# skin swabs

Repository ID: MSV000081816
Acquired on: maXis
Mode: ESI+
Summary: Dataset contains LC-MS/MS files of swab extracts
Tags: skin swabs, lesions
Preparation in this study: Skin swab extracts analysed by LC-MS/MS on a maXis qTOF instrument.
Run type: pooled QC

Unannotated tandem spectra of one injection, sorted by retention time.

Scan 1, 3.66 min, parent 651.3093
133.087	100
177.113	71
193.048	67
221.135	59
89.057	58
228.126	56
648.047	47
238.078	42
288.180	41
648.366	41
648.924	38
283.172	37
569.362	34
353.219	34

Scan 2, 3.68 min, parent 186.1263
163.114	100
145.105	50
181.125	17
127.094	14
163.002	10
163.940	10
168.102	9
146.961	8
84.045	8
90.041	8
158.114	7
139.078	7
77.004	7
164.124	7

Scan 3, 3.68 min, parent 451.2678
133.086	100
89.057	37
445.690	22
124.077	21
448.427	21
353.239	19
91.075	19
243.115	18
175.085	17
447.245	17
243.151	17
203.071	16
166.084	15
221.136	15

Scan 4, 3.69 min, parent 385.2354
228.120	100
192.099	82
383.114	75
269.147	73
289.189	69
261.179	66
372.075	57
244.007	55
209.135	54
213.133	54
345.068	54
175.123	53
349.119	44
383.256	43

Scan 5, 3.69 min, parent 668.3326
622.028	100
133.084	86
144.072	29
665.416	27
237.074	25
219.124	21
666.368	21
288.193	20
124.082	18
656.886	18
659.363	18
168.106	18
657.391	17
265.172	16

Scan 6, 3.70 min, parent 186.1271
163.115	100
186.129	66
145.104	50
181.122	21
164.114	12
163.087	11
146.105	9
161.968	9
126.052	8
171.155	8
124.043	8
162.042	7
127.092	7
171.078	6

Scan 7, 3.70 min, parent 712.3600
193.049	100
237.076	86
281.101	36
672.853	22
321.227	16
394.204	15
399.265	15
619.961	15
221.135	15
603.310	15
180.121	14
697.362	14
695.354	13
207.060	13

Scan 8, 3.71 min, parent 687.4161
133.087	100
117.079	45
87.059	43
177.111	41
434.768	40
370.177	36
348.837	36
560.263	35
565.362	34
279.034	34
441.248	33
229.096	32
550.228	32
170.098	31

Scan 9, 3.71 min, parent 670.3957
177.114	100
622.026	88
133.090	77
89.057	71
265.175	57
523.305	52
221.134	51
662.097	50
309.193	45
386.229	45
161.116	45
384.233	44
418.243	42
663.414	42

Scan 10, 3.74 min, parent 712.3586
177.117	100
133.086	63
606.833	47
709.938	44
87.046	44
131.080	41
668.388	41
703.416	41
309.183	40
693.433	38
708.467	36
221.140	34
118.086	33
265.161	33

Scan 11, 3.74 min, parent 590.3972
573.380	100
368.728	54
106.085	46
574.378	43
291.178	42
130.095	39
103.079	37
575.385	36
365.247	35
399.061	34
572.256	33
300.791	32
311.115	32
383.249	32

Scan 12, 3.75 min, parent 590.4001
202.128	100
547.198	90
221.129	87
177.112	83
133.095	79
91.125	75
301.081	72
588.309	71
161.093	69
536.665	69
303.169	68
345.188	67
577.325	66
188.139	65

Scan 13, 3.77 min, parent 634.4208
177.114	100
632.437	97
631.908	93
416.242	93
489.245	72
617.423	70
375.207	67
504.117	54
562.090	50
616.381	43
395.231	41
446.921	41
429.140	39
437.927	38

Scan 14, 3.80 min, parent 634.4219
617.416	100
176.138	91
548.190	75
191.131	71
161.114	68
407.005	63
576.079	62
293.208	61
286.688	60
129.108	59
440.196	57
279.171	57
250.174	53
441.209	53

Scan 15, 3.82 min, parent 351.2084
333.209	100
334.201	82
179.106	60
334.172	46
245.117	43
291.160	43
309.110	41
349.225	40
155.069	39
335.227	39
213.129	38
162.137	38
297.150	37
329.050	37

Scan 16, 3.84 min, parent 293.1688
247.168	100
229.154	20
275.168	15
173.093	14
101.062	13
201.161	12
109.120	12
248.173	10
145.096	9
147.119	9
275.252	8
204.105	8
144.098	7
257.150	7

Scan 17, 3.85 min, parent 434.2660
228.120	100
80.056	25
166.090	24
192.144	20
350.663	20
350.168	19
219.109	18
149.022	18
174.121	18
177.118	17
234.142	15
411.089	15
415.154	13
307.146	13

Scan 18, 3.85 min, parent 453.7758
193.049	100
174.067	29
237.084	28
279.188	27
177.115	26
204.134	26
213.143	26
188.136	26
262.127	23
89.059	23
325.138	22
177.096	21
194.064	21
203.092	21

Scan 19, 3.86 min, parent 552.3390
133.085	100
89.061	46
177.112	41
130.084	14
199.123	10
397.241	10
221.139	10
309.202	9
367.224	9
113.062	9
124.077	9
541.326	8
90.066	8
530.998	8

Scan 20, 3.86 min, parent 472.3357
455.316	100
133.085	58
335.261	40
81.026	38
309.721	37
239.008	33
300.111	33
458.244	32
410.894	31
456.333	30
237.130	30
263.187	29
177.120	28
281.039	25

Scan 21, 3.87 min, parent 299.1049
201.183	100
97.066	55
257.233	52
257.251	48
130.006	11

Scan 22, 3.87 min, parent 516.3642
352.231	100
261.065	90
499.359	90
130.094	87
161.118	87
205.143	86
212.133	84
322.227	83
364.233	82
191.125	70
391.208	69
412.808	69
514.369	68
365.260	68

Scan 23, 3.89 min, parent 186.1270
163.115	100
145.104	44
181.130	12
127.095	11
164.113	11
75.029	7
168.116	6
97.969	5
129.061	4
143.954	4
146.103	4
82.080	4
158.113	4
128.104	4

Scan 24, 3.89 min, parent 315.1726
171.109	100
237.212	89
209.045	81
269.220	66
289.235	65
312.030	61
287.076	55
299.211	52
262.803	50
297.291	48
298.165	45
298.281	41
248.908	25
248.931	25

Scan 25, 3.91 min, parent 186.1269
163.116	100
145.104	39
181.127	24
127.094	22
164.117	16
146.110	10
77.006	7
126.091	6
159.967	6
161.968	5
145.145	4

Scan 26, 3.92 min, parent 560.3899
560.398	100
543.374	63
177.110	32
309.104	30
146.090	30
147.102	25
558.383	24
480.990	23
89.051	23
249.164	20
339.234	20
161.112	19
333.196	19
312.138	18

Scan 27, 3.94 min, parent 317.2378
198.186	100
199.190	11
271.224	5
212.155	4
315.159	4
120.088	4
270.065	4
89.057	3
198.223	3
300.204	3

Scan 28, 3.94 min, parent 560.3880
205.142	100
432.197	81
465.318	72
321.279	67
278.187	65
161.122	64
391.030	62
156.986	59
342.049	59
309.215	56
305.134	53
541.356	53
558.293	52
521.987	51

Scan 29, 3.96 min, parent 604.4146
604.424	100
133.086	36
587.408	21
189.047	19
589.400	16
164.974	14
199.124	14
293.090	14
206.138	13
588.102	12
441.257	12
601.240	11
602.391	11
476.300	11

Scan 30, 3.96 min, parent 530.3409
133.085	100
193.057	44
89.059	38
397.244	37
284.181	34
228.118	33
265.170	32
449.042	31
486.346	31
376.222	30
433.229	29
177.112	29
226.099	29
358.240	29

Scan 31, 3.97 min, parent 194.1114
135.047	100
167.143	62

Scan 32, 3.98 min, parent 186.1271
163.114	100
186.131	70
145.103	28
127.096	14
181.126	13
99.062	7
132.984	5
128.093	4
168.077	4
102.019	4
135.084	4
103.056	4
107.078	4
164.120	4

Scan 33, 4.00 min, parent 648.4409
166.087	100
190.118	84
147.101	78
161.114	69
432.285	69
491.119	67
632.423	66
177.110	61
294.199	61
631.433	59
407.192	57
297.170	56
89.055	54
381.228	54

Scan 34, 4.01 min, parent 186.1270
186.129	100
163.114	78
128.098	12
145.106	12
127.097	11
126.982	11
99.065	9
146.102	8
181.129	8
161.970	8
130.070	7
182.127	7
164.119	6
159.100	5

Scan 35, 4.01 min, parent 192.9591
192.961	100
174.953	29
176.948	21
150.939	15
162.061	14
175.955	13
135.047	11
105.951	7

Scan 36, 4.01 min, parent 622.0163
539.996	100
274.928	80
329.945	71
432.251	62
194.032	60
288.930	58
152.059	58
307.958	57
352.935	56
337.247	54
349.966	54
378.211	51
163.004	50
372.743	50

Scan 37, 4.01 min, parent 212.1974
212.201	100
143.994	23
152.949	20
195.127	5

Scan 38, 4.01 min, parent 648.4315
177.113	100
89.057	75
592.379	68
429.750	66
429.230	59
630.384	55
401.187	52
189.038	51
425.178	51
339.721	51
509.069	51
646.442	47
618.218	46
118.058	45

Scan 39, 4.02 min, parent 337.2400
317.220	100
335.191	80
291.204	79
317.046	74
176.141	69
167.029	56
191.045	54
319.189	49
335.224	48
279.240	47
335.067	30

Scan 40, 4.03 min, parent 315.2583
212.202	100
315.261	33
213.208	17
281.192	8
91.051	7
231.136	6
169.099	5
135.080	5
155.144	4
149.067	3

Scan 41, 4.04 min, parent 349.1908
349.194	100
257.190	54
199.156	41
258.194	39
87.042	34
271.214	33
315.210	31
255.181	30
165.099	29
169.107	28
330.166	27
331.190	27
306.280	26
294.939	25

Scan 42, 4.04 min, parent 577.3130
193.048	100
574.347	37
556.292	37
374.977	28
575.771	28
228.122	27
238.077	26
391.255	26
375.219	25
237.078	23
194.055	22
446.232	22
157.087	22
309.193	22

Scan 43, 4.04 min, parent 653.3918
219.133	100
316.135	95
340.016	88
586.874	88
372.754	87
237.045	86
651.405	85
352.162	84
193.085	80
573.043	80
317.956	76
542.747	73
177.111	72
618.245	70

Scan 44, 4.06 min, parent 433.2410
228.120	100
83.023	20
346.186	18
346.114	17
387.182	17
133.083	17
215.044	17
359.675	17
234.015	15
430.191	15
391.069	15
333.097	14
228.246	13
275.118	13

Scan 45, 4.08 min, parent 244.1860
226.179	100
227.181	12
181.160	11
107.086	9
140.112	5
124.113	5
180.174	5
244.188	5
229.148	4
125.098	4
198.187	4
175.112	4
98.984	3

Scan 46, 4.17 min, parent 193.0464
193.050	100
149.020	32
169.985	12
159.116	11

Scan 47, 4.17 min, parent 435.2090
228.119	100
415.212	63
397.203	41
357.183	35
321.144	30
339.154	26
213.126	24
285.127	21
263.141	21
197.094	21
134.072	20
281.149	20
201.107	19
199.113	19

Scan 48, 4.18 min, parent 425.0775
425.082	100
229.127	33
193.903	32
118.088	26
388.190	26
232.121	26
143.104	23
289.165	23
224.128	22
223.127	21
407.245	21
161.124	20
207.104	20
276.880	20

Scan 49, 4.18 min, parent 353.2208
351.215	100
255.187	71
203.110	61
245.182	57
333.207	56
164.917	46
229.190	45
259.196	44
315.189	44
331.192	41
335.223	40
278.063	39
170.083	37
225.170	37

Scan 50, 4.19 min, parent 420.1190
237.074	100
193.048	78
385.095	76
359.077	66
359.219	39
149.020	34
403.120	32
341.066	31
224.173	30
415.023	27
377.033	26
213.111	25
405.262	24
295.204	24

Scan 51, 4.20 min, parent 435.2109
228.118	100
415.206	48
121.064	35
357.171	28
229.123	27
222.994	25
173.114	24
215.141	24
340.167	24
419.304	24
257.142	23
398.170	22
155.069	21
347.150	21

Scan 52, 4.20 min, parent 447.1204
237.075	100
429.119	84
385.093	35
193.049	27
386.111	20
341.073	15
430.119	13
421.061	13
199.126	12
232.161	11
173.092	10
407.226	9
238.070	9
89.059	8

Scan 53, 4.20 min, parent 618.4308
103.079	100
601.411	95
261.126	68
543.360	63
184.070	62
206.147	59
426.123	58
147.104	55
265.152	51
145.090	50
510.973	49
540.025	49
281.200	47
239.129	46

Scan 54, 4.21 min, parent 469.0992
89.061	100
203.064	62
151.086	57
133.085	48
392.185	44
346.828	40
143.088	40
467.283	37
212.131	37
191.124	35
87.050	34
281.102	31
235.151	30
290.094	30

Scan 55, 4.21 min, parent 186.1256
186.128	100
86.061	31
181.127	30
125.989	26
145.930	25
143.959	22
163.938	21
127.098	20
145.099	19
163.112	17

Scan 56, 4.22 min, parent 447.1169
237.078	100
385.095	98
429.123	51
359.077	37
129.095	27
227.146	25
193.050	25
341.066	24
147.101	24
87.082	21
97.066	18
357.814	17
293.098	17
302.044	16

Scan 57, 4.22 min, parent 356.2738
314.231	100
314.031	89
113.097	86
103.033	80
120.088	79
327.112	73
141.152	61
181.986	55
269.186	54
301.158	48
262.097	46
330.977	46
228.119	44
334.969	44

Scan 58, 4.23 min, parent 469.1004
295.136	100
144.080	98
424.712	89
102.068	88
311.121	86
129.085	83
415.261	75
176.995	68
378.235	67
408.041	65
428.230	63
219.162	59
353.231	58
467.276	58

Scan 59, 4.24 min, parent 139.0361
139.039	100
95.049	17
108.019	10
97.073	6
122.033	4

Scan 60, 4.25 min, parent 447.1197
228.119	100
140.084	19
408.059	16
248.077	16
360.076	13
226.102	12
416.286	11
414.912	11
429.119	11
295.088	11
384.711	10
229.124	10
317.071	9
385.078	9

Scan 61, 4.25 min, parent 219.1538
201.150	100
127.112	91
202.153	34
145.126	13
128.115	5

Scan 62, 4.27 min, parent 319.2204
273.226	100
301.217	79
255.210	66
277.186	62
203.176	54
159.116	36
274.235	31
135.116	26
139.098	20
151.116	20
91.067	20
306.121	19
238.211	19
165.124	18

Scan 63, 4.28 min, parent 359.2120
319.228	100
341.207	58
273.221	42
323.197	26
203.179	23
147.116	22
235.103	22
190.974	20
199.151	20
342.223	19
204.184	18
235.042	18
357.212	17
244.110	16

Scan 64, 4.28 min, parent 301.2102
173.133	100
133.097	63
228.993	51
80.944	48
201.073	46
255.210	45
241.144	38
265.200	38
255.121	35
257.116	35
231.036	34
194.920	30
283.157	26
215.155	25

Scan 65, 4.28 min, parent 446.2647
228.124	100
87.048	44
198.904	33
99.984	31
388.196	28
177.114	28
229.159	27
409.142	25
161.115	24
133.084	22
239.092	21
359.072	21
299.157	21
409.236	20

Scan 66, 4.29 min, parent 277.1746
231.174	100
213.164	47
123.080	15
231.205	13
232.179	13
171.120	12
131.085	11
117.069	11
121.098	11
231.263	10
259.169	8
97.058	8
109.063	8
91.058	8

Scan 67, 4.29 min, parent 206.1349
206.138	100
170.117	17
188.129	13
76.075	8
179.884	3
149.020	2

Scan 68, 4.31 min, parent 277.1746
231.175	100
123.083	41
213.166	21
259.172	18
121.097	12
117.071	11
93.070	8
149.096	8
232.178	8
241.162	7
187.147	7
167.117	6
193.099	6
173.134	6

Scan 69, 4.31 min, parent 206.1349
188.125	100
170.121	57
143.107	37
102.055	34
177.166	33

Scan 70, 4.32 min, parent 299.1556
127.075	100
211.156	87
297.187	67
257.251	66
107.089	65
221.133	59
251.180	54
239.104	53
253.121	51
295.235	51
175.076	50
209.062	43
202.058	41
159.113	35

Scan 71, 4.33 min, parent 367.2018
349.214	100
332.194	69
285.182	64
305.215	62
350.215	61
331.192	52
213.143	47
313.175	44
303.200	39
268.178	34
314.175	33
295.163	32
163.104	31
225.162	31

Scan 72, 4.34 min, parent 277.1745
275.166	100
231.171	66
259.165	57
121.066	41
159.078	37
229.159	31
149.093	29
258.147	28
150.066	25
200.114	23
160.059	22
152.946	21
259.086	21
160.118	21

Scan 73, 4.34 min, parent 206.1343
206.138	100
188.127	13
102.056	9
170.111	7
76.077	7
113.061	5
189.148	4
186.953	4

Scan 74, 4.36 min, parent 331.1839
203.107	100
313.183	49
171.079	40
160.089	27
215.102	23
204.109	22
184.131	21
145.063	20
159.088	16
120.066	16
285.187	15
238.915	15
310.178	14
315.157	14

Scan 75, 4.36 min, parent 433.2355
228.120	100
415.244	69
245.140	29
397.254	25
376.114	25
368.260	22
372.221	19
171.093	17
353.169	16
370.257	16
371.155	16
398.227	16
229.116	16
415.286	15

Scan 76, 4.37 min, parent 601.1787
601.185	100
133.081	24
89.059	21
313.127	18
113.060	18
175.098	18
146.092	16
345.057	13
89.081	13
243.131	13
516.970	13
193.077	13
565.255	13
308.102	12

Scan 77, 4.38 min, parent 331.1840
203.105	100
227.141	66
298.070	58
315.210	53
204.108	49
313.177	49
287.202	47
95.088	40
261.138	38
189.120	37
250.165	34
297.234	33
202.887	31
205.121	31

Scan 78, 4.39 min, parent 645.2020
397.749	100
177.112	98
215.039	90
371.236	89
221.131	87
338.040	84
351.129	78
334.190	75
133.091	73
482.115	72
418.852	69
281.105	65
341.169	63
469.080	63

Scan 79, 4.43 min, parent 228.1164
193.166	100
175.145	90
109.100	59
147.063	50
210.120	47

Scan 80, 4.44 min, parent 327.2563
215.176	100
237.132	87
261.013	82
286.911	77
293.281	77
241.166	76
287.856	71
283.154	69
137.967	68
109.103	67
287.976	52
267.257	50
269.171	50
253.106	47

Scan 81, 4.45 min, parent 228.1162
228.120	100
175.148	15
217.017	12
93.070	8
121.093	8
135.116	8
193.153	8
151.153	7
157.997	7
97.100	6
187.006	6
211.164	6
95.084	6
155.985	6

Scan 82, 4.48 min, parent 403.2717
270.242	100
271.246	18

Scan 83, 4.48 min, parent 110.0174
98.512	100
89.498	27
97.515	26

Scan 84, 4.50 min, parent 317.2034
271.207	100
253.199	38
299.200	33
166.076	25
181.126	24
211.136	24
199.146	23
272.209	22
243.211	20
113.096	20
164.119	17
213.163	16
273.181	16
197.130	16

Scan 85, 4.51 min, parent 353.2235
335.218	100
243.211	63
289.215	63
307.225	56
261.219	39
290.216	37
336.227	33
244.211	27
317.205	21
203.182	17
271.206	17
318.224	16
219.135	15
137.127	13

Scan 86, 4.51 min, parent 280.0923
201.045	100
219.059	44
222.074	42
163.148	41
205.179	38
80.950	35
233.035	32
203.089	31
242.066	30
154.056	28
202.047	21
201.783	7
208.108	6

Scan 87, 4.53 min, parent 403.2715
226.217	100
227.221	14
270.242	12

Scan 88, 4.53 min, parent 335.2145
271.205	100
335.218	68
289.218	45
317.202	42
261.224	40
287.203	31
277.152	30
163.109	27
272.221	27
290.219	27
256.857	22
173.139	20
253.199	20
289.181	19

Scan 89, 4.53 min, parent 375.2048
313.202	100
359.206	100
292.116	99
103.080	97
357.283	93
303.151	90
245.063	84
270.248	82
244.201	73
356.906	70
226.222	52
373.239	52
295.169	49
360.125	45

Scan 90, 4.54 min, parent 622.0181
367.255	100
177.115	82
539.995	58
229.123	44
433.124	44
589.365	44
221.137	42
90.066	39
413.969	36
133.085	35
583.415	35
237.069	35
619.420	32
351.967	31

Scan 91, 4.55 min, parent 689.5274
345.275	100
226.215	47
346.279	15
367.252	9
227.220	9
